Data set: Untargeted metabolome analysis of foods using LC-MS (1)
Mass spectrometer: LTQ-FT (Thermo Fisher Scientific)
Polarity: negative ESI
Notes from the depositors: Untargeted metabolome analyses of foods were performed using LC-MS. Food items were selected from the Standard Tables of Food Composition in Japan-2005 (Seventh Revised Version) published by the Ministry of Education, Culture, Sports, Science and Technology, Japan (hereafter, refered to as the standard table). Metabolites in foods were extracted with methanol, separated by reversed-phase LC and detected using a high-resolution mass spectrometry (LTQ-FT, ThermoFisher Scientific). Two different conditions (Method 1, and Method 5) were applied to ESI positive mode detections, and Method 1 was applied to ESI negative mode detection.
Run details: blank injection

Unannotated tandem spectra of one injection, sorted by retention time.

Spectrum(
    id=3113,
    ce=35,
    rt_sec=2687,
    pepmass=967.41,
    mz_values=np.array([582.51, 753.26, 804.45, 806.05, 807.13, 907.20, 920.83, 923.74, 928.90, 931.89, 933.55, 943.77, 945.90, 948.98, 959.21]),
    intensity_values=np.array([123, 169, 139, 223, 264, 170, 256, 538, 999, 117, 52, 261, 499, 346, 195])
)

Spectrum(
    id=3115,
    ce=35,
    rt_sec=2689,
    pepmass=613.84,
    mz_values=np.array([409.01, 472.01, 512.94, 518.25, 531.00, 545.19, 560.19, 561.15, 567.94, 570.99, 580.68, 581.95, 585.22, 595.56, 596.28, 596.94, 600.46, 604.87]),
    intensity_values=np.array([103, 65, 705, 177, 65, 209, 62, 56, 579, 43, 56, 393, 101, 999, 72, 177, 213, 637])
)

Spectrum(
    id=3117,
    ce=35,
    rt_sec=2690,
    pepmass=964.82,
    mz_values=np.array([612.66, 896.14, 901.74, 902.74, 918.50, 919.78, 936.25, 947.58, 953.50]),
    intensity_values=np.array([151, 354, 309, 999, 121, 387, 172, 577, 587])
)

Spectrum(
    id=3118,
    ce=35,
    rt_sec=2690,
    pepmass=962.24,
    mz_values=np.array([836.70, 874.49, 907.42, 912.52, 916.46, 925.24, 939.76, 943.36, 944.31]),
    intensity_values=np.array([184, 285, 999, 228, 354, 228, 652, 697, 111])
)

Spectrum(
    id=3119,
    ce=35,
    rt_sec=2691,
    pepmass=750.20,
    mz_values=np.array([527.29, 656.03, 661.52, 676.81, 690.34, 703.86, 705.58, 707.16, 718.97, 721.09, 730.56, 732.06, 733.00, 736.07]),
    intensity_values=np.array([304, 275, 299, 271, 81, 999, 96, 621, 354, 132, 115, 115, 419, 281])
)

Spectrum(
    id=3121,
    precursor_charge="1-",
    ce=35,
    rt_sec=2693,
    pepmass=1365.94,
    mz_values=np.array([1205.80]),
    intensity_values=np.array([999])
)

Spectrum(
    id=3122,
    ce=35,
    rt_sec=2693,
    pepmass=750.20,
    mz_values=np.array([582.93, 633.63, 650.44, 662.58, 676.34, 678.89, 685.86, 693.06, 703.81, 712.49, 713.71, 721.15, 727.82, 730.00, 730.98, 731.73, 732.42]),
    intensity_values=np.array([247, 304, 109, 94, 334, 101, 155, 107, 999, 92, 126, 79, 111, 79, 214, 195, 581])
)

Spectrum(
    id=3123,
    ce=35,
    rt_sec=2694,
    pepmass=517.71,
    mz_values=np.array([261.02, 331.86, 343.86, 373.06, 401.41, 415.44, 450.14, 459.76, 471.00, 471.61, 472.72, 474.09, 474.95, 476.32, 481.93, 486.29, 494.31, 500.09, 501.20, 507.39, 509.21]),
    intensity_values=np.array([591, 206, 47, 109, 527, 132, 131, 112, 452, 265, 288, 535, 516, 81, 999, 199, 455, 626, 257, 99, 651])
)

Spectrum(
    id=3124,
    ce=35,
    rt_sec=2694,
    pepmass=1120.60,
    mz_values=np.array([878.23, 1073.17, 1101.56]),
    intensity_values=np.array([999, 459, 327])
)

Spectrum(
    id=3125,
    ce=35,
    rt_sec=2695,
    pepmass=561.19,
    mz_values=np.array([347.01, 379.14, 442.35, 456.34, 463.36, 468.96, 471.68, 493.60, 498.79, 514.85, 516.94, 519.00, 519.99, 524.18, 525.28, 532.62, 533.73, 543.07, 543.83, 545.97, 546.61, 552.09]),
    intensity_values=np.array([207, 170, 100, 305, 108, 162, 213, 354, 136, 436, 100, 178, 515, 86, 172, 170, 304, 999, 776, 184, 283, 163])
)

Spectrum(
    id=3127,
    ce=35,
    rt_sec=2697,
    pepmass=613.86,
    mz_values=np.array([183.07, 229.08, 313.83, 405.99, 409.53, 472.11, 485.51, 514.13, 517.52, 529.64, 550.22, 555.29, 567.73, 570.76, 571.61, 575.60, 592.00, 594.98, 595.92, 596.77, 605.64]),
    intensity_values=np.array([236, 40, 41, 76, 64, 204, 81, 233, 49, 37, 74, 83, 763, 124, 54, 165, 147, 86, 999, 132, 356])
)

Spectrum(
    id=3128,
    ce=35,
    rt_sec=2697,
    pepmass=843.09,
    mz_values=np.array([746.35, 760.82, 802.96, 810.82, 833.52]),
    intensity_values=np.array([136, 217, 81, 218, 999])
)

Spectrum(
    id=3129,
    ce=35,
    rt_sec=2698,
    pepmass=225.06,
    mz_values=np.array([207.10, 209.16]),
    intensity_values=np.array([999, 35])
)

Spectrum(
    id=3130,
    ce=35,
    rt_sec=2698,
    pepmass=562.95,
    mz_values=np.array([239.02, 343.39, 416.78, 437.26, 448.75, 489.97, 490.96, 499.42, 501.25, 503.40, 506.90, 516.99, 519.16, 540.62, 541.36, 542.55, 544.80, 545.88]),
    intensity_values=np.array([105, 227, 579, 358, 562, 268, 198, 131, 225, 699, 360, 999, 563, 413, 685, 538, 991, 359])
)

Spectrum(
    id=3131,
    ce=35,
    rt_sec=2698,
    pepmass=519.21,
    mz_values=np.array([305.07, 417.46, 418.16, 428.94, 435.02, 450.27, 451.08, 456.84, 461.72, 472.95, 475.56, 487.84, 489.90, 501.30, 502.10]),
    intensity_values=np.array([159, 29, 104, 139, 113, 159, 373, 54, 164, 510, 455, 129, 147, 999, 436])
)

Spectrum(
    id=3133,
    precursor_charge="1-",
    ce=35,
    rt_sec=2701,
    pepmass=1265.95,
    mz_values=np.array([1005.75, 1070.80, 1106.13, 1223.26]),
    intensity_values=np.array([49, 262, 999, 100])
)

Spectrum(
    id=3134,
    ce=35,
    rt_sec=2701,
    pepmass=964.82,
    mz_values=np.array([679.77, 891.65, 902.52, 938.46, 942.91, 946.41, 949.83, 964.65]),
    intensity_values=np.array([158, 65, 115, 999, 221, 32, 80, 142])
)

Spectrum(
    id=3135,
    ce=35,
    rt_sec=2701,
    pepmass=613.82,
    mz_values=np.array([305.99, 310.95, 350.93, 397.01, 398.02, 422.73, 467.94, 492.71, 516.99, 522.40, 538.94, 549.90, 551.39, 559.42, 567.08, 568.03, 570.40, 577.29, 577.89, 595.06, 595.74, 610.96]),
    intensity_values=np.array([218, 858, 139, 146, 96, 319, 208, 999, 499, 249, 106, 146, 114, 292, 951, 519, 152, 252, 172, 300, 221, 204])
)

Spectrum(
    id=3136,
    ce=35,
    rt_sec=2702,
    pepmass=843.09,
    mz_values=np.array([688.83, 726.47, 729.12, 730.32, 758.87, 759.84, 779.55, 796.88, 811.86, 821.58, 824.89]),
    intensity_values=np.array([201, 166, 155, 168, 331, 198, 152, 299, 251, 999, 687])
)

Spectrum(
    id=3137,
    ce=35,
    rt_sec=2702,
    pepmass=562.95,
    mz_values=np.array([372.09, 391.32, 466.79, 494.69, 516.82, 520.83, 534.89, 541.54, 545.07, 548.63, 554.02]),
    intensity_values=np.array([122, 122, 42, 67, 244, 214, 196, 93, 313, 81, 999])
)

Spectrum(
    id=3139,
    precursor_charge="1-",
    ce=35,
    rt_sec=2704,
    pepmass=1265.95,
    mz_values=np.array([470.11, 1006.16, 1105.91, 1159.32, 1256.41]),
    intensity_values=np.array([32, 72, 999, 31, 187])
)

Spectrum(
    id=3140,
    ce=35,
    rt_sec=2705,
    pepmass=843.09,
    mz_values=np.array([568.16, 637.24, 649.51, 746.62, 748.69, 797.01, 803.57, 816.86, 819.98]),
    intensity_values=np.array([488, 531, 716, 581, 650, 936, 720, 187, 999])
)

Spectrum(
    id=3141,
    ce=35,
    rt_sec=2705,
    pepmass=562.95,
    mz_values=np.array([307.19, 419.22, 477.24, 483.66, 488.92, 495.15, 498.68, 502.15, 516.82, 517.77, 519.02, 525.46, 527.49, 534.64, 536.93, 540.04, 545.10, 553.75]),
    intensity_values=np.array([214, 88, 232, 424, 358, 167, 178, 266, 999, 142, 133, 127, 142, 481, 172, 360, 713, 339])
)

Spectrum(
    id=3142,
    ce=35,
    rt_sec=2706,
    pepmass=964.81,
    mz_values=np.array([811.65, 849.47, 876.73, 893.12, 921.06, 939.53, 947.14, 957.44]),
    intensity_values=np.array([999, 684, 275, 491, 200, 815, 427, 360])
)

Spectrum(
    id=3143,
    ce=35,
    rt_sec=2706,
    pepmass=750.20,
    mz_values=np.array([611.93, 632.82, 657.86, 701.99, 703.42, 727.59, 731.44, 732.15, 732.91]),
    intensity_values=np.array([359, 83, 66, 61, 272, 999, 308, 762, 267])
)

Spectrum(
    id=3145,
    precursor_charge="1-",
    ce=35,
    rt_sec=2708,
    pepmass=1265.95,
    mz_values=np.array([1106.01, 1229.33, 1247.54]),
    intensity_values=np.array([999, 41, 115])
)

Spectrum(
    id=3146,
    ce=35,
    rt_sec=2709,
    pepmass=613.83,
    mz_values=np.array([238.17, 398.90, 426.98, 455.36, 466.19, 517.25, 530.19, 555.47, 556.21, 567.04, 567.98, 575.57, 586.70, 596.12, 599.02, 600.68, 605.86, 610.90]),
    intensity_values=np.array([109, 153, 162, 898, 311, 741, 256, 999, 247, 128, 896, 112, 201, 128, 198, 244, 89, 381])
)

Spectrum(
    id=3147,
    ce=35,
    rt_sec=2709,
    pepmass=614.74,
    mz_values=np.array([373.33, 495.02, 516.09, 518.21, 530.99, 546.60, 555.60, 557.21, 568.07, 568.78, 577.19, 578.23, 578.85, 579.45, 588.92, 589.57, 595.57, 596.23, 596.87, 597.78, 605.61, 606.40]),
    intensity_values=np.array([230, 233, 258, 619, 306, 311, 297, 206, 194, 803, 311, 823, 269, 373, 811, 459, 350, 694, 223, 999, 659, 259])
)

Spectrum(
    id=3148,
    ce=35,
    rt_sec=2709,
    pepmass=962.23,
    mz_values=np.array([855.54, 914.86, 915.91, 917.74, 934.60, 943.67]),
    intensity_values=np.array([307, 999, 247, 927, 755, 825])
)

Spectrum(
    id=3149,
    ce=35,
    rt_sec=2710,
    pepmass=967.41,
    mz_values=np.array([620.42, 806.08, 807.20, 824.71, 862.60, 873.27, 913.78, 921.98, 931.30, 944.02, 949.82]),
    intensity_values=np.array([274, 935, 999, 481, 172, 78, 533, 667, 268, 259, 111])
)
